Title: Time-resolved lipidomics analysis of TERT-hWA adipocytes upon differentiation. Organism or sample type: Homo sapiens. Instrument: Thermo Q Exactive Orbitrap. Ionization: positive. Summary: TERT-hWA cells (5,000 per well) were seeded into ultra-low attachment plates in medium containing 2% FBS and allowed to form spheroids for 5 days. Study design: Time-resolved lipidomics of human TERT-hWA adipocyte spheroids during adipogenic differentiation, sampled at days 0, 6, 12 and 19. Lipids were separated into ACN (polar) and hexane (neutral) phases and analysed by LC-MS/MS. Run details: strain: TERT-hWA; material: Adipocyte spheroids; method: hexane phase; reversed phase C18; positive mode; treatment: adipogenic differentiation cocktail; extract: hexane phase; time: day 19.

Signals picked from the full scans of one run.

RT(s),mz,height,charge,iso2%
1071,332.8402,4.4e4,-,-
1071,305.2456,4.2e4,-,-
1071,258.1704,4.0e4,-,-
1071,385.1543,4.0e4,-,-
1074,317.1152,1.5e5,-,-
1074,915.6842,1.4e5,1,-
1074,269.1362,6.8e4,-,-
1074,276.8786,6.3e4,-,-
1074,359.8592,4.4e4,-,-
1074,276.1194,4.2e4,-,-
1076,425.2151,8.4e4,-,-
1076,495.8345,6.0e4,-,-
1076,322.2226,4.4e4,-,-
1079,863.6547,1.4e5,1,-
1082,726.6595,1.2e5,-,-
1082,256.8508,7.7e4,-,-
1082,872.7376,7.4e4,-,-
1082,939.7647,5.1e4,-,-
1084,934.8087,2.2e5,1,-
1084,866.7792,2.2e5,-,-
1084,881.6347,2.1e5,1,55
1084,868.7929,1.9e5,1,-
1084,859.7519,1.0e5,-,-
1084,560.4232,9.1e4,-,-
1084,922.7672,8.8e4,-,-
1084,1095.6303,7.6e4,-,-
1084,388.2545,5.9e4,-,-
1084,285.2983,5.4e4,-,-
1084,317.1939,4.9e4,-,-
1087,1027.6423,1.6e5,1,-
1087,959.6507,1.5e5,-,-
1087,908.6523,9.5e4,-,-
1087,261.1311,8.1e4,-,-
1087,429.3193,7.6e4,-,-
1087,888.7641,7.2e4,-,-
1087,830.7227,6.0e4,-,-
1087,332.9993,5.4e4,-,-
1087,381.3409,5.4e4,-,-
1087,332.3312,4.9e4,-,-
1090,709.8254,7.3e4,-,-
1090,263.0816,6.7e4,-,-
1090,736.5435,6.4e4,-,-
1090,278.1315,5.7e4,-,-
1092,1187.9404,1.1e5,1,-
1092,332.2063,7.9e4,-,-
1092,409.3721,7.7e4,-,-
1092,289.1411,7.1e4,-,-
1092,265.1801,6.8e4,-,-
1092,261.2426,6.7e4,-,-
1092,974.8126,6.0e4,-,-
1092,557.4454,5.8e4,-,-
1092,385.2923,5.5e4,-,-
1092,701.2549,4.5e4,-,-
1095,933.6354,2.2e5,1,-
1095,792.8273,1.3e5,-,-
1095,527.4354,1.3e5,-,-
1095,775.6844,1.3e5,-,-
1095,797.7370,1.2e5,-,-
1095,1069.6093,9.8e4,1,-
1095,931.7576,7.3e4,-,-
1095,615.4873,5.9e4,-,-
1095,460.3061,5.3e4,-,-
1095,448.3506,4.8e4,-,-
1095,304.3000,4.8e4,-,-
1098,908.7898,2.1e5,1,-
1098,1001.6252,2.0e5,1,-
1098,920.8262,1.3e5,-,-
1098,923.6096,9.7e4,-,-
1098,991.5984,9.4e4,-,-
1098,809.7378,8.2e4,-,-
1098,319.2842,5.8e4,-,-
1098,950.6275,4.8e4,-,-
1100,272.2585,8.7e4,-,-
1100,906.8256,5.7e4,-,-
1100,751.5614,5.4e4,-,-
1100,283.2263,5.3e4,-,-
1100,563.3695,5.2e4,-,-
1103,836.7686,2.3e5,1,-
1103,889.6667,1.9e5,1,-
1103,493.4253,1.1e5,-,-
1103,281.1651,7.3e4,-,-
1103,782.7168,4.8e4,-,-
1106,260.1939,6.3e4,-,-
1106,928.8325,5.1e4,-,-
1109,761.6067,1.6e5,1,-
1109,270.9779,6.2e4,-,-
1111,925.7263,1.7e5,1,-
1111,769.6332,6.8e4,-,-
1111,408.9173,6.1e4,-,-
1111,271.2269,5.4e4,-,-
1114,344.8659,1.1e5,-,-
1114,428.1991,8.7e4,-,-
1114,795.6494,6.4e4,-,-
1114,402.8248,5.9e4,-,-
1114,252.1809,5.1e4,-,-
1114,964.7853,5.0e4,-,-
1114,429.2613,4.4e4,-,-
1114,777.8127,4.4e4,-,-
1117,760.8227,1.4e5,-,-
1117,684.8037,7.3e4,-,-
1117,450.3581,6.8e4,-,-
1117,276.8786,5.7e4,-,-
1117,276.1193,4.4e4,-,-
1119,692.8353,2.0e5,-,-
1119,379.9168,1.9e5,-,-
1119,853.6692,1.6e5,1,-
1119,918.6919,9.0e4,-,-
1119,384.2078,6.5e4,-,-
1119,400.8278,6.0e4,-,-
1119,283.1901,5.4e4,-,-
1119,357.1472,4.5e4,-,-
1119,326.2688,4.0e4,-,-
1122,447.9045,1.9e5,-,-
1122,311.9292,1.4e5,-,-
1122,573.8505,9.4e4,-,-
1122,750.7940,8.5e4,-,-
1122,359.2050,8.3e4,-,-
1122,286.9074,7.9e4,-,-
1122,272.9413,6.1e4,-,-
1122,310.9131,5.6e4,-,-
1122,300.8956,4.8e4,-,-
1122,762.8207,4.5e4,-,-
1125,309.2039,1.4e5,-,-
1125,651.8671,7.1e4,-,-
1125,256.8507,6.8e4,-,-
1125,251.1636,5.1e4,-,-
1125,288.2254,4.4e4,-,-
1125,615.5806,4.1e4,-,-
1128,284.9103,2.4e5,-,-
1128,702.8640,1.9e5,-,-
1128,422.8821,1.9e5,-,-
1128,317.1152,1.4e5,-,-
1128,558.8575,1.1e5,-,-
1128,554.4623,7.2e4,-,-
1128,890.6729,7.0e4,-,-
1128,331.2231,6.5e4,-,-
1128,427.8470,5.9e4,-,-
1128,590.3978,5.9e4,-,-
1128,541.4513,4.4e4,-,-
1130,302.1446,2.2e5,-,-
1130,351.0996,1.4e5,-,-
1130,1072.7405,1.4e5,1,-
1130,614.8194,1.3e5,-,-
1130,616.8163,8.8e4,-,-
1130,481.2848,8.3e4,-,-
1130,641.8380,8.2e4,-,-
1130,425.2152,8.1e4,-,-
1130,469.3297,8.0e4,-,-
1130,350.9873,7.9e4,-,-
1130,567.3218,7.9e4,-,-
1130,363.9300,7.1e4,-,-
1130,269.1362,6.2e4,-,-
1130,499.9053,6.0e4,-,-
1130,468.8153,5.5e4,-,-
1130,470.8126,5.2e4,-,-
1130,604.7905,5.1e4,-,-
1130,272.2225,4.5e4,-,-
1133,441.2981,1.9e5,-,-
1133,490.8698,1.5e5,-,-
1133,559.5182,1.5e5,1,-
1133,412.8534,1.4e5,-,-
1133,515.8922,1.3e5,-,-
1133,801.6383,1.0e5,-,-
1133,686.4401,6.7e4,-,-
1133,299.1468,6.5e4,-,-
1133,349.0603,5.8e4,-,-
1133,271.1154,5.7e4,-,-
1133,536.8034,5.7e4,-,-
1133,563.8224,5.3e4,-,-
1133,495.8346,5.0e4,-,-
1133,285.1312,5.0e4,-,-
1133,293.1734,5.0e4,-,-
1133,391.1077,4.7e4,-,-
1136,927.7416,2.5e5,1,-
1136,255.0589,2.3e5,-,-
1136,393.2979,2.0e5,-,-
1136,553.4600,1.9e5,-,-
1136,480.8411,1.2e5,-,-
1136,863.7114,9.2e4,-,-
1136,943.7155,8.5e4,-,-
1136,348.9904,7.8e4,-,-
1136,582.5941,5.3e4,-,-
1136,375.2144,4.4e4,-,-
1138,354.8946,1.9e5,-,-
1138,369.8879,1.2e5,-,-
1138,828.8104,1.0e5,-,-
1138,626.8451,8.8e4,-,-
1138,264.9285,6.6e4,-,-
1138,311.2563,6.3e4,-,-
1138,274.2013,5.2e4,-,-
1141,859.7577,1.1e5,-,-
1141,340.9294,7.6e4,-,-
1141,422.3269,7.2e4,-,-
1141,462.1470,5.9e4,-,-
1141,304.2997,5.5e4,-,-
1141,465.3771,5.4e4,-,-
1141,285.2983,4.9e4,-,-
1144,925.8033,2.4e5,-,-
1144,754.6933,9.1e4,-,-
1144,443.3347,8.7e4,-,-
1144,252.9974,8.2e4,-,-
1144,380.2798,8.0e4,-,-
1144,389.2541,6.5e4,-,-
1144,719.8538,5.8e4,-,-
1144,389.3459,5.0e4,-,-
1146,909.6688,2.0e5,-,-
1146,962.8387,1.9e5,-,-
1146,1055.6714,1.5e5,-,-
1146,884.7702,1.4e5,-,-
1146,936.6900,9.6e4,-,-
1146,411.1723,8.1e4,-,-
1146,479.3934,6.5e4,-,-
1146,284.9935,6.4e4,-,-
1146,886.7685,5.8e4,-,-
1149,987.6827,2.0e5,1,-
1149,770.8516,1.3e5,-,-
1149,493.4086,1.2e5,-,-
1149,315.1781,1.0e5,-,-
1149,274.1711,8.0e4,-,-
1149,305.2525,6.9e4,-,-
1149,613.1829,6.9e4,-,-
1149,366.2641,6.7e4,-,-
1149,470.2458,6.7e4,-,-
1149,267.2318,5.5e4,-,-
1149,448.3507,5.4e4,-,-
1149,317.1940,4.4e4,-,-
1152,750.5601,9.8e4,-,-
1152,901.7978,8.1e4,-,-
1152,313.2354,8.0e4,-,-
1152,313.1620,6.7e4,-,-
1152,271.1524,6.5e4,-,-
1152,429.3190,6.2e4,-,-
1154,385.7756,7.9e4,-,-
1154,563.3703,7.6e4,-,-
1154,326.3413,6.8e4,-,-
1154,384.3472,6.5e4,-,-
1154,362.2254,6.1e4,-,-
1157,1097.6507,2.4e5,1,-
1157,925.7867,2.2e5,-,-
1157,820.5674,2.1e5,-,-
1157,951.6398,1.9e5,1,-
1157,1019.6245,1.8e5,1,-
1157,310.2228,1.6e5,-,-
1157,513.4195,7.2e4,-,-
1157,381.3401,6.7e4,-,-
1160,791.6959,1.4e5,-,-
1160,890.7771,1.4e5,1,-
1160,646.4589,1.0e5,-,-
1160,283.1902,8.4e4,-,-
1160,332.3312,7.3e4,-,-
1160,400.2333,7.1e4,-,-
1160,303.2894,5.8e4,-,-
1163,324.2747,1.6e5,-,-
1163,577.5194,1.2e5,-,-
1163,333.3000,1.0e5,-,-
1163,399.3083,8.8e4,-,-
1163,273.1388,8.0e4,-,-
1163,377.3264,7.8e4,-,-
1163,288.1804,7.6e4,-,-
1163,332.9989,7.4e4,-,-
1163,301.1620,6.5e4,-,-
1163,328.2485,5.3e4,-,-
1165,700.6312,2.1e5,-,-
1165,571.4615,1.0e5,-,-
1165,368.2649,6.0e4,-,-
1168,935.6481,2.1e5,1,-
1168,858.7560,1.8e5,-,-
1168,1003.6380,1.5e5,-,-
1168,777.6941,1.5e5,-,-
1168,910.8004,1.4e5,-,-
1168,583.3779,1.0e5,-,-
1168,262.1649,7.1e4,-,-
1171,857.6375,2.2e5,-,-
1171,309.2274,1.7e5,-,-
1171,920.7023,1.0e5,-,-
1174,852.7978,2.1e5,1,-
1176,495.4401,9.8e4,-,-
1176,628.4984,6.6e4,-,-
1176,1189.9574,6.1e4,-,-
1176,285.2979,5.4e4,-,-
1176,283.1751,5.4e4,-,-
1179,869.6884,2.3e5,1,-
1179,889.8055,1.1e5,-,-
1179,322.1863,7.5e4,-,-
1179,582.5105,7.1e4,-,-
1179,300.2168,6.0e4,-,-
1182,881.6988,8.2e4,-,-
1182,284.9932,7.1e4,-,-
1182,497.4241,6.7e4,-,-
1182,694.8313,6.5e4,-,-
1182,406.2799,6.5e4,-,-
1184,943.7160,1.5e5,1,-
1184,380.2796,9.1e4,-,-
1184,286.9072,8.0e4,-,-
1184,408.9164,6.2e4,-,-
1184,272.2582,5.5e4,-,-
1187,692.8349,2.0e5,-,-
1187,437.8755,1.2e5,-,-
1187,274.8813,1.0e5,-,-
1187,340.9288,8.7e4,-,-
1187,315.1779,8.4e4,-,-
1187,974.8096,6.3e4,-,-
1187,293.2097,4.6e4,-,-
1190,410.8564,2.2e5,-,-
1190,354.8944,2.0e5,-,-
1190,760.8222,1.6e5,-,-
1190,369.8877,1.1e5,-,-
1190,573.8505,8.7e4,-,-
1190,378.9006,8.0e4,-,-
1190,305.2523,7.9e4,-,-
1190,918.8483,7.5e4,-,-
1190,771.6493,7.2e4,-,-
1190,348.9902,6.9e4,-,-
1190,331.2226,6.6e4,-,-
1190,465.3776,5.7e4,-,-
1190,276.8784,5.6e4,-,-
1190,268.1990,4.6e4,-,-
1193,284.9100,2.3e5,-,-
1193,299.1102,2.0e5,-,-
1193,702.8644,1.9e5,-,-
1193,823.6809,1.6e5,1,-
1193,546.8313,1.5e5,-,-
1193,515.8918,1.3e5,-,-
1193,344.8658,1.1e5,-,-
1193,587.5486,9.9e4,-,-
1193,828.8086,9.6e4,-,-
1193,372.0661,9.1e4,-,-
1193,641.8384,7.4e4,-,-
1193,301.9003,7.0e4,-,-
1193,264.9284,6.7e4,-,-
1193,951.8186,6.3e4,-,-
1193,709.8266,6.0e4,-,-
1193,469.3292,5.5e4,-,-
1193,476.9044,4.9e4,-,-
1193,301.1617,4.8e4,-,-
1195,379.9165,2.0e5,-,-
1195,393.2976,1.5e5,-,-
1195,309.2037,1.3e5,-,-
1195,553.4599,1.3e5,1,-
1195,317.1149,1.1e5,-,-
1195,917.6993,1.0e5,-,-
1195,351.0993,1.0e5,-,-
1195,548.8284,1.0e5,-,-
1195,708.5112,9.9e4,-,-
1195,350.9872,8.6e4,-,-
1195,626.8440,8.3e4,-,-
1195,269.1361,7.4e4,-,-
1195,481.2845,6.2e4,-,-
1198,478.8439,1.8e5,-,-
1198,255.0587,1.7e5,-,-
1198,342.8687,1.7e5,-,-
1198,685.4368,1.1e5,-,-
1198,559.5176,1.1e5,-,-
1198,750.7942,8.9e4,-,-
1198,616.8153,8.7e4,-,-
1198,425.2147,7.9e4,-,-
1198,684.8042,7.1e4,-,-
1198,567.3220,6.9e4,-,-
1198,414.1831,6.8e4,-,-
1198,446.8878,6.4e4,-,-
1198,272.9411,6.2e4,-,-
1198,320.3157,5.8e4,-,-
1198,402.8247,5.7e4,-,-
1201,429.2403,2.4e5,1,-
1201,422.8819,2.0e5,-,-
1201,412.8533,1.5e5,-,-
1201,441.2978,1.4e5,-,-
1201,614.8189,1.2e5,-,-
1201,682.8072,1.1e5,-,-
1201,558.8576,1.1e5,-,-
1201,651.8679,7.3e4,-,-
1201,261.1101,7.1e4,-,-
1201,422.3264,6.5e4,-,-
1201,468.8154,5.7e4,-,-
1201,752.7927,5.3e4,-,-
1201,448.3506,5.2e4,-,-
1201,349.0601,5.2e4,-,-
1203,358.2011,2.2e5,1,-
1203,576.5353,1.9e5,1,-
1203,583.8789,1.5e5,-,-
1203,505.8631,1.2e5,-,-
1203,480.8410,1.1e5,-,-
1203,358.2503,8.5e4,-,-
1203,838.8384,7.9e4,-,-
1203,431.9174,7.5e4,-,-
1203,281.1650,6.8e4,-,-
1203,338.2688,6.2e4,-,-
1203,270.9778,5.4e4,-,-
1203,470.8122,5.3e4,-,-
1203,274.2013,5.1e4,-,-
1203,362.7587,5.0e4,-,-
1203,326.2686,4.6e4,-,-
1206,945.7313,2.5e5,1,-
1206,952.8305,1.3e5,1,-
1206,374.0631,9.4e4,-,-
1206,256.8505,7.8e4,-,-
1206,325.2204,7.4e4,-,-
1206,335.2212,7.3e4,-,-
1206,352.2480,6.9e4,-,-
1206,638.6567,6.2e4,-,-
